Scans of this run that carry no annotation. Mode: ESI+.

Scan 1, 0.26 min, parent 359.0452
m/z & rel. int. \\
80.951 & 17 \\
139.924 & 16 \\
143.018 & 15 \\
164.939 & 13 \\
174.010 & 12 \\
192.038 & 18 \\
198.977 & 16 \\
199.993 & 102 \\
202.000 & 13 \\
204.028 & 50 \\
218.002 & 12 \\
226.002 & 16 \\
236.969 & 16 \\
255.032 & 27 \\
256.034 & 22 \\
257.030 & 13 \\
269.052 & 286 \\
271.060 & 12 \\
273.041 & 22 \\
277.033 & 12 \\
287.058 & 40 \\
297.046 & 16 \\
300.020 & 16 \\
301.038 & 104 \\
302.052 & 30 \\
310.997 & 17 \\
313.022 & 13 \\
315.055 & 46 \\
316.061 & 28 \\
317.052 & 18 \\
318.250 & 15 \\
338.951 & 14 \\
341.033 & 17 \\
359.044 & 999 \\

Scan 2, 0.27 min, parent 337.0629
m/z & rel. int. \\
132.005 & 18 \\
138.053 & 39 \\
139.060 & 7 \\
146.020 & 24 \\
148.957 & 8 \\
158.875 & 6 \\
160.034 & 14 \\
160.842 & 6 \\
174.017 & 8 \\
175.022 & 6 \\
175.046 & 17 \\
176.048 & 9 \\
178.007 & 31 \\
189.064 & 17 \\
190.011 & 8 \\
201.065 & 6 \\
203.079 & 75 \\
204.026 & 137 \\
204.083 & 6 \\
205.031 & 12 \\
207.047 & 6 \\
217.057 & 13 \\
221.052 & 8 \\
221.090 & 8 \\
233.052 & 29 \\
247.063 & 17 \\
248.063 & 6 \\
261.052 & 11 \\
262.043 & 7 \\
271.102 & 8 \\
275.062 & 10 \\
279.055 & 104 \\
280.059 & 8 \\
288.235 & 6 \\
293.070 & 8 \\
337.063 & 999 \\

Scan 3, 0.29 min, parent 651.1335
m/z & rel. int. \\
315.082 & 999 \\
316.083 & 115 \\
359.045 & 599 \\
360.049 & 119 \\
651.133 & 199 \\

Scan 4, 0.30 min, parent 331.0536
m/z & rel. int. \\
128.003 & 25 \\
156.036 & 22 \\
156.947 & 14 \\
172.013 & 15 \\
182.034 & 34 \\
183.049 & 21 \\
187.076 & 21 \\
190.042 & 24 \\
203.174 & 18 \\
207.047 & 24 \\
207.063 & 23 \\
213.056 & 108 \\
218.038 & 19 \\
225.057 & 86 \\
225.153 & 24 \\
231.062 & 23 \\
238.035 & 14 \\
241.055 & 21 \\
243.068 & 88 \\
245.041 & 21 \\
245.062 & 36 \\
251.032 & 26 \\
259.061 & 20 \\
261.079 & 63 \\
269.031 & 45 \\
285.158 & 34 \\
287.055 & 157 \\
287.209 & 31 \\
288.046 & 13 \\
295.023 & 22 \\
305.070 & 215 \\
306.062 & 31 \\
331.053 & 999 \\

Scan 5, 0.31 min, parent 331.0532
m/z & rel. int. \\
80.976 & 34 \\
125.987 & 46 \\
141.030 & 21 \\
143.999 & 25 \\
154.018 & 22 \\
155.052 & 53 \\
163.062 & 38 \\
165.029 & 32 \\
179.014 & 39 \\
187.070 & 30 \\
190.004 & 36 \\
195.049 & 40 \\
199.077 & 36 \\
201.052 & 37 \\
203.013 & 43 \\
207.047 & 42 \\
213.056 & 32 \\
215.032 & 40 \\
216.018 & 83 \\
221.075 & 22 \\
223.036 & 28 \\
225.054 & 198 \\
226.058 & 32 \\
227.056 & 46 \\
231.069 & 38 \\
233.917 & 23 \\
243.069 & 266 \\
251.043 & 50 \\
259.010 & 38 \\
261.077 & 59 \\
269.041 & 76 \\
270.048 & 29 \\
277.068 & 33 \\
287.057 & 155 \\
305.071 & 146 \\
331.054 & 999 \\

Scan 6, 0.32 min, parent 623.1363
m/z & rel. int. \\
225.056 & 44 \\
287.056 & 90 \\
305.069 & 59 \\
331.049 & 999 \\
332.052 & 111 \\
333.049 & 63 \\
337.062 & 65 \\
349.056 & 133 \\
477.990 & 95 \\
540.005 & 145 \\
558.014 & 65 \\
623.137 & 452 \\

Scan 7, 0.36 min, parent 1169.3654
m/z & rel. int. \\
293.099 & 999 \\
294.103 & 131 \\
585.191 & 232 \\
586.194 & 47 \\

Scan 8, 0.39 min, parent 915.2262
m/z & rel. int. \\
293.098 & 52 \\
331.049 & 702 \\
332.055 & 76 \\
333.055 & 52 \\
337.058 & 56 \\
349.053 & 45 \\
623.135 & 999 \\
624.138 & 224 \\
625.135 & 45 \\
629.153 & 47 \\

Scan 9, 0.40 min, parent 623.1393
m/z & rel. int. \\
245.937 & 42 \\
267.940 & 51 \\
269.047 & 50 \\
287.057 & 117 \\
305.077 & 42 \\
331.047 & 999 \\
331.955 & 79 \\
332.047 & 190 \\
349.058 & 177 \\
349.963 & 41 \\
393.965 & 112 \\
413.979 & 46 \\
455.984 & 44 \\
475.993 & 55 \\
477.999 & 110 \\
540.003 & 337 \\
558.018 & 86 \\
623.134 & 818 \\

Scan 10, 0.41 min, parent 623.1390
m/z & rel. int. \\
269.045 & 51 \\
287.057 & 123 \\
305.067 & 59 \\
331.047 & 999 \\
331.955 & 58 \\
332.053 & 120 \\
333.054 & 46 \\
349.056 & 146 \\
393.969 & 91 \\
413.979 & 58 \\
415.976 & 44 \\
455.983 & 47 \\
475.987 & 73 \\
477.982 & 98 \\
540.006 & 337 \\
558.018 & 132 \\
623.135 & 623 \\

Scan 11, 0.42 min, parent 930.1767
m/z & rel. int. \\
157.985 & 41 \\
160.061 & 311 \\
293.099 & 999 \\
294.108 & 142 \\
315.083 & 479 \\
316.082 & 42 \\
346.997 & 43 \\
347.025 & 72 \\
349.015 & 57 \\
353.029 & 148 \\
634.111 & 43 \\
638.097 & 293 \\
639.098 & 125 \\
641.109 & 42 \\
661.082 & 79 \\
667.104 & 68 \\
668.105 & 62 \\
673.116 & 59 \\

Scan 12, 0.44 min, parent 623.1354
m/z & rel. int. \\
225.057 & 74 \\
269.047 & 60 \\
287.055 & 161 \\
290.926 & 41 \\
305.068 & 104 \\
331.046 & 999 \\
331.952 & 56 \\
332.053 & 79 \\
349.061 & 172 \\
351.961 & 97 \\
393.972 & 87 \\
455.989 & 52 \\
477.989 & 140 \\
540.009 & 276 \\
558.010 & 98 \\
623.136 & 818 \\

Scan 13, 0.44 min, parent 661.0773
m/z & rel. int. \\
165.090 & 61 \\
293.102 & 51 \\
315.079 & 999 \\
316.035 & 47 \\
316.093 & 274 \\
317.095 & 43 \\
369.001 & 107 \\
439.059 & 55 \\
462.069 & 49 \\
470.041 & 107 \\
474.032 & 87 \\
528.054 & 115 \\
530.067 & 51 \\
546.051 & 71 \\
548.056 & 59 \\
600.099 & 71 \\
603.082 & 87 \\

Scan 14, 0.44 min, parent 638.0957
m/z & rel. int. \\
132.066 & 204 \\
160.064 & 288 \\
247.093 & 67 \\
293.099 & 999 \\
294.105 & 99 \\
346.024 & 81 \\
347.006 & 49 \\
349.026 & 42 \\

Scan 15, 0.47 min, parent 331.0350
m/z & rel. int. \\
74.976 & 42 \\
125.109 & 42 \\
138.027 & 46 \\
144.033 & 60 \\
181.063 & 60 \\
183.111 & 43 \\
195.044 & 55 \\
199.077 & 131 \\
207.044 & 86 \\
208.020 & 45 \\
217.082 & 42 \\
225.052 & 337 \\
227.029 & 41 \\
243.067 & 342 \\
244.069 & 63 \\
245.044 & 62 \\
261.078 & 283 \\
262.069 & 42 \\
269.047 & 201 \\
287.057 & 757 \\
288.063 & 155 \\
305.066 & 999 \\
306.072 & 138 \\

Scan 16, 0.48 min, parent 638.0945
m/z & rel. int. \\
160.063 & 127 \\
293.100 & 999 \\
294.106 & 110 \\

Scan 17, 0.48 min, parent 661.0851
m/z & rel. int. \\
257.076 & 72 \\
271.087 & 68 \\
282.988 & 47 \\
315.037 & 60 \\
315.082 & 999 \\
316.085 & 41 \\
332.059 & 70 \\
369.007 & 66 \\
424.035 & 68 \\
458.044 & 62 \\
478.013 & 103 \\
479.015 & 52 \\
557.093 & 101 \\
599.081 & 47 \\
603.090 & 41 \\
616.088 & 66 \\
622.038 & 89 \\
661.085 & 557 \\

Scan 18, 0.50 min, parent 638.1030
m/z & rel. int. \\
114.058 & 138 \\
132.070 & 86 \\
160.063 & 757 \\
248.815 & 83 \\
255.030 & 64 \\
292.173 & 49 \\
292.932 & 67 \\
293.024 & 98 \\
293.060 & 141 \\
293.101 & 999 \\
294.104 & 288 \\
345.029 & 123 \\
346.034 & 86 \\
347.022 & 116 \\
349.032 & 98 \\
350.970 & 80 \\
351.095 & 67 \\
381.026 & 77 \\

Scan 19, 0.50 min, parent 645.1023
m/z & rel. int. \\
162.064 & 127 \\
291.028 & 69 \\
293.100 & 78 \\
296.107 & 101 \\
309.038 & 84 \\
316.080 & 87 \\
331.054 & 104 \\
349.026 & 49 \\
351.007 & 95 \\
352.270 & 52 \\
352.856 & 75 \\
353.033 & 999 \\
354.046 & 66 \\
360.046 & 72 \\
371.024 & 101 \\
372.043 & 52 \\
558.099 & 61 \\

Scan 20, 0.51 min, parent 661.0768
m/z & rel. int. \\
103.015 & 42 \\
182.046 & 108 \\
227.885 & 60 \\
257.074 & 57 \\
263.060 & 55 \\
294.994 & 55 \\
297.807 & 47 \\
299.013 & 57 \\
314.090 & 42 \\
315.083 & 999 \\
316.084 & 115 \\
316.278 & 42 \\
325.003 & 48 \\
370.004 & 135 \\
451.909 & 66 \\
528.031 & 55 \\
528.061 & 70 \\
585.053 & 50 \\
600.066 & 45 \\
661.075 & 678 \\

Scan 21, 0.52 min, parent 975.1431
m/z & rel. int. \\
293.105 & 87 \\
315.084 & 999 \\
316.086 & 265 \\
370.998 & 52 \\
404.979 & 74 \\
618.061 & 94 \\
662.062 & 52 \\
669.064 & 114 \\
678.044 & 47 \\
679.035 & 64 \\
681.041 & 72 \\
682.000 & 79 \\
682.066 & 223 \\
683.057 & 188 \\
684.013 & 74 \\
684.075 & 82 \\
685.053 & 54 \\
687.077 & 92 \\
703.070 & 62 \\

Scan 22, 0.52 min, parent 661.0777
m/z & rel. int. \\
115.123 & 50 \\
154.050 & 68 \\
182.040 & 50 \\
183.053 & 119 \\
273.038 & 68 \\
315.083 & 999 \\
316.084 & 131 \\
317.088 & 54 \\
325.001 & 54 \\
331.044 & 40 \\
337.070 & 68 \\
367.988 & 90 \\
372.224 & 40 \\
498.053 & 48 \\
528.048 & 129 \\
529.042 & 72 \\
530.018 & 44 \\
559.091 & 72 \\
647.091 & 42 \\
661.085 & 583 \\

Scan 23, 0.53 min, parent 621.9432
m/z & rel. int. \\
212.920 & 60 \\
225.057 & 83 \\
230.929 & 67 \\
265.945 & 59 \\
287.056 & 170 \\
287.941 & 47 \\
289.941 & 88 \\
305.069 & 158 \\
311.948 & 75 \\
331.047 & 999 \\
331.951 & 49 \\
332.055 & 110 \\
349.058 & 84 \\
351.962 & 48 \\
393.967 & 60 \\
413.977 & 98 \\
415.971 & 73 \\
455.985 & 99 \\
475.988 & 47 \\
477.994 & 146 \\
540.004 & 311 \\
541.007 & 92 \\
558.004 & 67 \\

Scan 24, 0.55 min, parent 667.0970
m/z & rel. int. \\
274.928 & 53 \\
287.064 & 69 \\
315.080 & 158 \\
331.052 & 149 \\
352.946 & 44 \\
375.016 & 69 \\
377.026 & 67 \\
496.854 & 44 \\
621.956 & 60 \\
622.031 & 999 \\
622.949 & 62 \\
623.024 & 152 \\
624.054 & 80 \\
636.933 & 80 \\
643.071 & 140 \\
647.088 & 131 \\
667.102 & 186 \\

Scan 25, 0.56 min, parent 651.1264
m/z & rel. int. \\
160.056 & 81 \\
269.046 & 188 \\
313.034 & 91 \\
315.082 & 999 \\
316.080 & 172 \\
353.030 & 81 \\
358.982 & 63 \\
359.042 & 648 \\
386.908 & 97 \\
403.996 & 91 \\
408.981 & 69 \\
478.972 & 50 \\
576.510 & 85 \\
602.916 & 91 \\
622.009 & 56 \\
631.156 & 106 \\
651.133 & 313 \\

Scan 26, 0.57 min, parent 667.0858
m/z & rel. int. \\
315.082 & 80 \\
331.045 & 51 \\
372.058 & 108 \\
375.012 & 557 \\
411.982 & 80 \\
455.979 & 73 \\
478.000 & 185 \\
485.036 & 102 \\
509.099 & 99 \\
532.031 & 64 \\
539.997 & 83 \\
552.269 & 70 \\
569.107 & 89 \\
622.032 & 999 \\
622.985 & 67 \\
623.028 & 146 \\
647.105 & 121 \\
649.099 & 73 \\

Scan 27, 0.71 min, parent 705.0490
m/z & rel. int. \\
210.050 & 72 \\
242.872 & 106 \\
284.051 & 84 \\
315.078 & 170 \\
334.978 & 67 \\
451.194 & 81 \\
459.037 & 79 \\
528.082 & 44 \\
557.002 & 54 \\
559.418 & 59 \\
644.007 & 999 \\
645.019 & 57 \\
646.019 & 69 \\
661.974 & 42 \\
667.803 & 59 \\
668.892 & 44 \\
669.081 & 69 \\
684.074 & 67 \\
684.953 & 76 \\
705.053 & 247 \\

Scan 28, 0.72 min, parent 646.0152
m/z & rel. int. \\
301.156 & 48 \\
315.131 & 59 \\
322.961 & 45 \\
353.028 & 124 \\
403.989 & 41 \\
410.746 & 55 \\
575.462 & 65 \\
607.962 & 65 \\
644.011 & 999 \\

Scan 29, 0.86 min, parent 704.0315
m/z & rel. int. \\
332.916 & 52 \\
459.092 & 72 \\
510.912 & 69 \\
516.929 & 74 \\
572.132 & 95 \\
583.998 & 112 \\
584.928 & 62 \\
644.011 & 999 \\
645.014 & 303 \\
646.016 & 76 \\

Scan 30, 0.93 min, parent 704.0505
m/z & rel. int. \\
84.078 & 108 \\
135.008 & 83 \\
403.935 & 51 \\
496.921 & 81 \\
574.782 & 81 \\
602.013 & 81 \\
618.807 & 94 \\
626.661 & 59 \\
636.726 & 57 \\
644.016 & 999 \\
644.990 & 162 \\
645.023 & 172 \\
646.018 & 202 \\
663.777 & 46 \\

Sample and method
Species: Homo sapiens
Acquired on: maXis
Study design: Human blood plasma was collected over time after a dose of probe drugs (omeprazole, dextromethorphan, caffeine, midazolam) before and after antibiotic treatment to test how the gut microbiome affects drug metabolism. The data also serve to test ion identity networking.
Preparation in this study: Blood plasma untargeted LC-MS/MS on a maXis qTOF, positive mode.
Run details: clinical group: before antibiotics; material: blood plasma; method: LC-MS/MS positive mode maXis; time: 000 min after dosing; treatment: probe drugs (omeprazole, dextromethorphan, caffeine, midazolam)
Dataset: INN - Drug Metabolism Blood
Accession: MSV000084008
